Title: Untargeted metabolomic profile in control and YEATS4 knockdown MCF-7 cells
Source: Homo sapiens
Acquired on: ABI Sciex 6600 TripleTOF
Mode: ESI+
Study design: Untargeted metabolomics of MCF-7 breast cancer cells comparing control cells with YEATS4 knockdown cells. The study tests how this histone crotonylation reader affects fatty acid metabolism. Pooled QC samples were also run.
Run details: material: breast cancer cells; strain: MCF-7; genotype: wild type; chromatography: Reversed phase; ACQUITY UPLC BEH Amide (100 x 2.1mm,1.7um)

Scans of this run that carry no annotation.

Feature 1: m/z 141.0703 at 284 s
ions <- data.frame(m_z = c(54.038, 54.988, 55.984, 68.050, 81.046, 95.063, 96.067, 98.979, 99.984),
  int = c(6, 10, 6, 13, 10, 100, 6, 6, 6))

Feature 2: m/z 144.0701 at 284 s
ions <- data.frame(m_z = c(43.020, 55.053, 56.049, 58.980, 68.052, 75.946, 81.072, 84.084, 102.974),
  int = c(7, 7, 15, 7, 7, 11, 7, 100, 11))

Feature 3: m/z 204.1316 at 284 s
ions <- data.frame(m_z = c(60.083, 85.032),
  int = c(5, 100))

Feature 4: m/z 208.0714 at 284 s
ions <- data.frame(m_z = c(85.032),
  int = c(100))

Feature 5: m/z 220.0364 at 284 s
ions <- data.frame(m_z = c(45.047, 56.968, 57.070, 59.051, 71.951, 84.044, 85.029, 86.034, 87.035, 90.057, 95.051, 98.026, 98.978, 101.977, 102.951, 112.067, 113.000, 130.069, 131.063, 133.003, 136.111, 144.105, 144.976, 147.012, 157.078, 174.023, 177.152, 206.012),
  int = c(100, 67, 33, 33, 67, 33, 67, 67, 67, 33, 33, 67, 100, 33, 33, 33, 33, 67, 33, 67, 33, 33, 33, 67, 33, 33, 33, 67))

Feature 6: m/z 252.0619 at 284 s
ions <- data.frame(m_z = c(41.040, 43.006, 45.036, 56.965, 59.051, 67.036, 71.954, 72.960, 83.981, 86.058, 94.000, 96.999, 99.056, 100.990, 108.014, 111.017, 122.051, 124.048, 126.156, 128.966, 136.065, 138.093, 140.040, 142.068, 148.029, 155.122, 156.037, 170.053),
  int = c(17, 17, 17, 100, 17, 17, 17, 17, 34, 17, 17, 17, 17, 17, 34, 17, 17, 34, 17, 17, 17, 34, 34, 17, 17, 17, 17, 34))

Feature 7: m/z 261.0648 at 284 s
ions <- data.frame(m_z = c(56.967, 58.997, 72.082, 73.083, 81.999, 98.979, 99.988, 101.013, 110.979, 133.009, 135.022, 141.043, 143.038, 147.023, 147.993, 156.994, 160.039, 165.027, 170.057, 172.012, 174.027, 175.091, 193.027, 199.094, 202.022, 206.020, 211.078, 220.042),
  int = c(50, 17, 17, 17, 17, 100, 33, 17, 17, 17, 17, 17, 33, 33, 33, 17, 17, 17, 33, 17, 50, 17, 17, 17, 50, 84, 17, 17))

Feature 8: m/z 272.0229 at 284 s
ions <- data.frame(m_z = c(44.050, 56.966, 70.071, 75.025, 84.940, 93.084, 97.073, 98.979, 103.018, 109.035, 112.928, 126.054, 129.106, 134.112, 135.861, 140.033, 140.921, 141.048, 146.013, 153.081, 154.937, 156.950, 163.047, 167.999, 169.136, 170.057, 172.957, 184.944),
  int = c(25, 50, 25, 25, 25, 75, 25, 100, 25, 25, 25, 25, 25, 50, 25, 25, 50, 25, 25, 25, 100, 25, 50, 25, 25, 50, 25, 50))

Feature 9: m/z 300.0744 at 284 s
ions <- data.frame(m_z = c(44.053, 46.068, 57.071, 70.069, 93.088, 98.979, 116.076, 154.937, 156.039, 185.089, 189.188, 195.116, 196.115, 196.950, 198.080, 198.985, 200.980, 213.079, 214.960, 221.057, 222.981, 243.050, 255.028, 258.959, 264.034, 266.102, 278.201, 295.777),
  int = c(16, 16, 16, 16, 16, 32, 32, 32, 32, 16, 14, 14, 14, 48, 14, 16, 16, 16, 100, 16, 16, 32, 16, 16, 16, 16, 16, 16))

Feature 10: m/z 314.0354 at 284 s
ions <- data.frame(m_z = c(56.968, 71.952, 72.086, 98.975, 116.071, 126.022, 134.003, 138.023, 139.009, 141.051, 153.189, 154.939, 156.036, 164.917, 166.000, 174.053, 182.020, 192.029, 196.944, 210.990, 213.063, 214.963, 221.896, 232.071, 255.115, 256.099, 270.977, 273.122),
  int = c(6, 12, 6, 12, 6, 6, 6, 6, 6, 6, 6, 12, 100, 6, 6, 12, 6, 6, 17, 6, 6, 43, 6, 6, 17, 12, 12, 40))

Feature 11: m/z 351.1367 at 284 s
ions <- data.frame(m_z = c(56.963, 57.951, 120.956, 133.004, 147.988, 156.041, 158.850, 170.057, 174.053, 175.171, 176.046, 176.941, 181.083, 197.088, 202.024, 206.022, 212.911, 218.954, 220.032, 230.963, 233.982, 238.056, 238.964, 273.117, 290.071, 291.049, 306.106, 333.091),
  int = c(12, 12, 12, 12, 25, 25, 12, 12, 25, 12, 12, 12, 12, 12, 12, 12, 12, 11, 100, 12, 12, 12, 12, 12, 12, 12, 12, 12))

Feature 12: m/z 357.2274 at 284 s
ions <- data.frame(m_z = c(42.904, 70.065, 72.086, 98.063, 101.917, 116.071, 131.087, 133.980, 145.843, 147.955, 156.960, 158.082, 161.102, 169.138, 176.057, 182.083, 193.004, 197.149, 199.953, 207.113, 208.101, 220.040, 226.119, 244.140, 249.059, 257.976, 261.928, 272.033),
  int = c(13, 100, 13, 13, 13, 13, 13, 13, 13, 13, 13, 13, 13, 52, 13, 13, 13, 13, 13, 13, 13, 26, 13, 26, 13, 13, 13, 26))

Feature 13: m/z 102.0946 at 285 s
ions <- data.frame(m_z = c(41.038, 42.036, 43.018, 46.998, 58.067, 59.075, 102.093),
  int = c(7, 7, 7, 7, 100, 15, 7))

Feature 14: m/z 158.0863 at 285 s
ions <- data.frame(m_z = c(41.040, 43.022, 43.902, 44.051, 53.939, 55.021, 56.051, 56.966, 57.069, 57.895, 58.066, 59.074, 59.894, 62.095, 70.068, 72.080, 77.037, 84.084, 85.940, 88.951, 97.001, 98.064, 98.975, 99.980, 102.093, 103.057, 116.991, 138.951),
  int = c(17, 20, 17, 17, 20, 40, 20, 40, 17, 17, 40, 60, 17, 17, 100, 40, 20, 40, 20, 20, 20, 60, 60, 40, 80, 40, 20, 20))

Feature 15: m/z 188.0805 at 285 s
ions <- data.frame(m_z = c(41.028, 44.900, 55.058, 56.965, 58.065, 58.996, 60.045, 65.046, 70.999, 72.083, 82.073, 84.084, 85.016, 87.029, 91.060, 97.009, 99.028, 100.077, 102.931, 106.064, 107.074, 118.066, 138.038, 139.050, 140.060, 142.073, 152.062, 170.066),
  int = c(5, 5, 5, 10, 5, 15, 5, 5, 5, 28, 5, 5, 5, 10, 5, 10, 31, 20, 20, 10, 20, 15, 15, 76, 30, 10, 26, 100))

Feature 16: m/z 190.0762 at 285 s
ions <- data.frame(m_z = c(41.028, 42.055, 43.018, 49.977, 54.986, 56.915, 59.980, 63.991, 66.887, 84.057, 86.098, 88.998, 94.986, 99.031, 107.077, 122.110, 124.081, 127.156, 129.830, 130.093, 139.052, 141.045, 142.056, 146.044, 154.055, 170.071, 172.056, 181.132),
  int = c(29, 29, 33, 29, 29, 29, 29, 29, 29, 33, 67, 33, 33, 33, 100, 29, 33, 29, 29, 29, 33, 67, 33, 33, 33, 33, 33, 33))

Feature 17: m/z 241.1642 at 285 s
ions <- data.frame(m_z = c(58.066, 70.068, 84.083, 98.099, 98.978, 128.110, 144.105, 168.105, 196.103, 213.161, 241.163),
  int = c(20, 4, 11, 3, 18, 5, 2, 1, 8, 1, 100))

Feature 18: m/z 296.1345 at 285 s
ions <- data.frame(m_z = c(58.068, 84.080, 98.976, 128.110, 136.079, 149.026, 196.105, 241.163),
  int = c(6, 5, 16, 6, 5, 5, 15, 100))

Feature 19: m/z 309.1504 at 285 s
ions <- data.frame(m_z = c(81.046, 122.075, 140.057, 170.069, 188.080),
  int = c(5, 41, 5, 100, 36))

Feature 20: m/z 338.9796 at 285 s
ions <- data.frame(m_z = c(57.967, 81.046, 98.979, 122.073, 140.055, 152.059, 170.069, 188.084, 256.968, 274.990, 279.126, 298.060),
  int = c(5, 7, 12, 46, 7, 5, 100, 36, 54, 5, 5, 5))

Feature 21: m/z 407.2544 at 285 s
ions <- data.frame(m_z = c(85.030, 145.050, 204.130),
  int = c(17, 12, 100))

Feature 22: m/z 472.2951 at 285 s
ions <- data.frame(m_z = c(70.067, 85.030, 145.053, 189.947, 190.135, 204.134, 216.048, 254.155, 255.055, 256.966, 260.007, 297.701, 297.995, 299.136, 300.211, 302.065, 314.032, 323.075, 325.051, 331.329, 344.840, 355.194, 363.900, 371.101, 378.980, 450.252, 465.159, 472.291),
  int = c(5, 19, 5, 5, 5, 100, 5, 5, 5, 10, 5, 4, 4, 4, 4, 5, 10, 5, 5, 5, 5, 5, 5, 5, 5, 5, 5, 10))

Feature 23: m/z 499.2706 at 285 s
ions <- data.frame(m_z = c(42.031, 74.940, 102.092, 110.073, 195.232, 196.040, 197.971, 211.750, 236.089, 239.118, 244.934, 249.106, 249.990, 264.916, 267.121, 268.038, 306.163, 324.101, 330.667, 332.138, 350.137, 352.207, 368.178, 382.084, 439.071, 451.237, 458.066, 481.266),
  int = c(25, 25, 25, 50, 25, 25, 25, 25, 25, 25, 25, 50, 25, 25, 75, 25, 25, 25, 25, 25, 25, 25, 25, 25, 50, 50, 50, 100))

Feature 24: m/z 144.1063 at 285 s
ions <- data.frame(m_z = c(41.041, 42.038, 43.019, 43.909, 44.022, 45.003, 47.003, 50.911, 51.056, 54.059, 55.038, 55.915, 56.054, 58.066, 58.981, 75.948, 84.084, 85.030, 97.084, 97.925, 98.065, 98.960, 100.071, 102.065, 102.973, 109.902, 122.140, 129.076),
  int = c(7, 7, 8, 7, 8, 7, 7, 7, 7, 7, 8, 7, 24, 24, 16, 16, 100, 8, 8, 8, 8, 7, 7, 7, 8, 8, 8, 8))

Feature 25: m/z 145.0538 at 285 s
ions <- data.frame(m_z = c(41.033, 42.036, 43.017, 46.035, 47.965, 54.050, 54.999, 56.051, 56.968, 59.039, 61.001, 62.928, 63.981, 64.985, 67.075, 67.953, 68.916, 84.086, 85.029, 93.062, 97.882, 101.921, 102.970, 103.959, 108.036, 108.978, 109.924, 112.921),
  int = c(21, 25, 50, 25, 21, 21, 21, 50, 21, 21, 21, 100, 21, 21, 21, 21, 21, 50, 75, 21, 25, 21, 21, 25, 21, 21, 21, 21))

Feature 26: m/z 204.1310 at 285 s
ions <- data.frame(m_z = c(60.083, 85.037),
  int = c(10, 100))

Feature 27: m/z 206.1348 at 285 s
ions <- data.frame(m_z = c(60.083, 85.032, 86.034, 87.034),
  int = c(9, 100, 8, 14))

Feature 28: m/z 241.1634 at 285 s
ions <- data.frame(m_z = c(58.066, 70.067, 84.082, 98.096, 98.978, 116.071, 128.110, 144.106, 168.107, 196.103, 213.168, 241.163),
  int = c(20, 3, 12, 2, 14, 1, 6, 1, 2, 10, 1, 100))

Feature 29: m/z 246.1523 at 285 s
ions <- data.frame(m_z = c(58.066, 72.082, 84.046, 98.978, 130.053, 163.976, 196.107, 241.165),
  int = c(7, 5, 5, 18, 7, 5, 7, 100))

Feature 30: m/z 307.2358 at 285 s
ions <- data.frame(m_z = c(104.108),
  int = c(100))

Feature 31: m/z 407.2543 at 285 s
ions <- data.frame(m_z = c(85.029, 145.054, 204.131),
  int = c(8, 5, 100))

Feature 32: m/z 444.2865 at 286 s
ions <- data.frame(m_z = c(85.030, 204.131, 241.163),
  int = c(6, 100, 9))

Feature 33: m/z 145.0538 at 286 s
ions <- data.frame(m_z = c(43.980, 56.052, 57.038, 59.073, 60.082, 62.928, 84.084, 85.029, 85.910, 94.056, 102.991, 103.887, 104.048, 105.071, 105.852, 108.948, 110.010, 111.057, 111.878, 112.056, 112.876, 113.040, 114.024, 116.071, 117.055, 118.066, 119.061, 120.125),
  int = c(16, 16, 16, 16, 16, 100, 16, 64, 16, 14, 16, 14, 14, 14, 14, 16, 14, 14, 14, 14, 14, 16, 14, 32, 14, 14, 14, 14))

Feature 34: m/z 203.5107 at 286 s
ions <- data.frame(m_z = c(60.082, 85.032),
  int = c(4, 100))

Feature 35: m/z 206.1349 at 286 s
ions <- data.frame(m_z = c(57.034, 60.082, 85.030, 86.034, 87.035),
  int = c(4, 11, 100, 30, 54))

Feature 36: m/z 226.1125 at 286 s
ions <- data.frame(m_z = c(43.019, 45.032, 55.059, 57.033, 58.069, 60.083, 61.083, 77.039, 79.060, 83.000, 84.003, 85.029, 86.034, 87.038, 91.057, 92.052, 96.084, 98.972, 100.113, 101.011, 102.009, 102.973, 105.035, 107.052, 112.007, 120.058, 125.025, 154.074),
  int = c(6, 6, 6, 6, 6, 12, 6, 6, 6, 12, 24, 100, 18, 98, 6, 6, 12, 6, 12, 12, 18, 18, 6, 30, 12, 18, 12, 12))

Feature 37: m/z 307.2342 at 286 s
ions <- data.frame(m_z = c(104.110),
  int = c(100))

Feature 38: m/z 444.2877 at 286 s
ions <- data.frame(m_z = c(85.028, 145.052, 204.131, 241.163),
  int = c(5, 4, 100, 15))

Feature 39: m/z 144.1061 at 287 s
ions <- data.frame(m_z = c(42.035, 58.066, 58.980, 60.961, 70.067, 84.083, 85.036, 102.973, 129.084, 144.107),
  int = c(6, 13, 8, 5, 5, 100, 5, 9, 5, 5))

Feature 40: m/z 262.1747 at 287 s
ions <- data.frame(m_z = c(59.049, 60.083, 85.030, 145.052),
  int = c(6, 6, 100, 5))

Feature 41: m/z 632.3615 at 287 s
ions <- data.frame(m_z = c(60.083, 85.030, 152.842, 156.043, 162.949, 164.128, 167.037, 180.905, 182.939, 211.879, 219.212, 226.111, 262.178, 266.997, 275.328, 310.809, 314.883, 355.091, 360.136, 360.760, 368.888, 370.907, 373.190, 429.242, 451.094, 537.434, 572.134, 575.396),
  int = c(9, 81, 5, 5, 5, 5, 13, 5, 5, 9, 9, 100, 9, 5, 9, 5, 5, 9, 5, 5, 5, 5, 5, 22, 9, 9, 9, 9))

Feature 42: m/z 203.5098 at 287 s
ions <- data.frame(m_z = c(60.082, 85.032),
  int = c(4, 100))

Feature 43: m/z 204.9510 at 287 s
ions <- data.frame(m_z = c(60.082, 85.030, 86.034),
  int = c(5, 100, 69))

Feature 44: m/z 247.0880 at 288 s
ions <- data.frame(m_z = c(70.070, 72.082, 83.062, 84.050, 85.034, 95.063, 96.073, 98.985, 104.055, 116.907, 117.070, 118.086, 120.078, 135.862, 136.066, 138.134, 139.105, 140.819, 142.053, 144.036, 158.098, 163.978, 178.079, 182.235, 186.895, 204.179, 230.078, 247.087),
  int = c(9, 18, 9, 13, 9, 13, 9, 9, 9, 9, 9, 9, 9, 4, 100, 4, 4, 4, 9, 9, 9, 9, 9, 9, 9, 9, 13, 37))

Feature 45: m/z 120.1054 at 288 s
ions <- data.frame(m_z = c(43.021, 58.067, 59.075, 60.084, 72.082, 74.099, 77.041, 91.059, 102.095, 103.057),
  int = c(4, 100, 55, 7, 4, 4, 20, 4, 91, 8))

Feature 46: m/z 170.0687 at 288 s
ions <- data.frame(m_z = c(58.067, 65.041, 80.050, 83.063, 85.014, 97.011, 99.027, 102.090, 107.074, 124.091, 135.067, 138.042, 139.049, 140.058, 152.059, 170.069),
  int = c(7, 9, 5, 5, 5, 7, 7, 15, 7, 7, 5, 9, 100, 7, 18, 22))

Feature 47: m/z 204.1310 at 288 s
ions <- data.frame(m_z = c(60.083, 85.032),
  int = c(5, 100))

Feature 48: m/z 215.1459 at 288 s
ions <- data.frame(m_z = c(60.083, 72.082, 85.032),
  int = c(5, 15, 100))

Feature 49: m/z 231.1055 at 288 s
ions <- data.frame(m_z = c(54.991, 56.049, 57.041, 70.070, 72.080, 84.048, 88.009, 89.952, 95.959, 98.980, 113.078, 116.073, 118.056, 123.152, 128.104, 137.890, 149.000, 151.012, 153.919, 154.932, 157.154, 171.121, 188.777, 194.132, 196.974, 206.178, 213.999, 231.109),
  int = c(25, 21, 21, 100, 50, 25, 25, 25, 25, 25, 75, 25, 25, 25, 25, 25, 50, 21, 21, 50, 25, 25, 25, 25, 25, 25, 50, 25))

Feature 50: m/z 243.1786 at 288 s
ions <- data.frame(m_z = c(58.066, 84.083, 197.171, 243.177),
  int = c(11, 11, 100, 68))

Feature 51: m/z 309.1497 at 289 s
ions <- data.frame(m_z = c(122.075, 170.069, 188.080),
  int = c(48, 100, 38))
